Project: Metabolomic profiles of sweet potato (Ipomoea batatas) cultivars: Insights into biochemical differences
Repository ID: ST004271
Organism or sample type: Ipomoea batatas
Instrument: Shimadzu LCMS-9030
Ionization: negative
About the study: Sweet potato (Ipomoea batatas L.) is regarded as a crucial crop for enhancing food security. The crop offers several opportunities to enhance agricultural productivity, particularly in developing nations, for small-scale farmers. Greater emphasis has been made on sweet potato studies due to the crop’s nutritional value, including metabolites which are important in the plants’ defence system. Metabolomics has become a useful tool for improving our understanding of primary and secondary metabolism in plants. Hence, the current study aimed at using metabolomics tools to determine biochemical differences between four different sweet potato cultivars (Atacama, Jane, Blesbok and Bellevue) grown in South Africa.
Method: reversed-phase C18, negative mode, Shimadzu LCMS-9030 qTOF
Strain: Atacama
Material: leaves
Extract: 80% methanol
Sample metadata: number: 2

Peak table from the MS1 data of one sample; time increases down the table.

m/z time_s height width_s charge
467.1700 458 1.3e3 7 -
192.9289 458 1.1e3 6 -
651.2479 458 3.0e3 5 1
381.2807 458 1.6e3 6 -
145.9267 458 1.5e3 13 -
409.1639 458 9.9e2 7 -
841.5038 459 1.7e3 23 -
592.2345 459 1.4e3 4 -
423.4021 459 1.1e3 5 -
813.4917 460 1.1e3 18 -
449.4130 460 9.7e2 5 -
873.5285 460 1.5e3 5 -
423.7077 460 9.9e2 1 -
473.3073 461 2.2e3 6 -
623.2534 461 1.5e3 5 1
569.2274 461 1.4e3 9 -
653.2321 461 1.0e3 6 -
281.2489 461 1.9e3 7 -
895.5110 461 1.9e3 5 1
507.2262 461 1.6e3 10 -
923.5090 461 1.1e3 39 -
585.2440 461 2.2e3 10 -
594.1915 462 1.1e3 6 -
753.4449 462 1.4e3 5 1
899.5448 462 1.1e3 2 -
590.1943 462 1.0e3 10 -
547.2455 462 1.8e3 9 1
589.1856 462 1.1e3 8 -
551.1960 463 1.2e3 7 -
485.3286 465 1.7e3 8 1
255.1774 465 1.5e3 2 -
607.2579 465 2.9e3 5 -
921.4966 465 1.0e3 3 -
299.2594 466 1.2e3 5 -
608.2608 466 1.1e3 7 -
824.5496 466 9.9e2 25 -
765.4452 466 1.2e3 5 -
791.5336 467 1.1e3 9 1
480.3109 467 3.6e3 8 1
905.4746 469 1.2e3 15 1
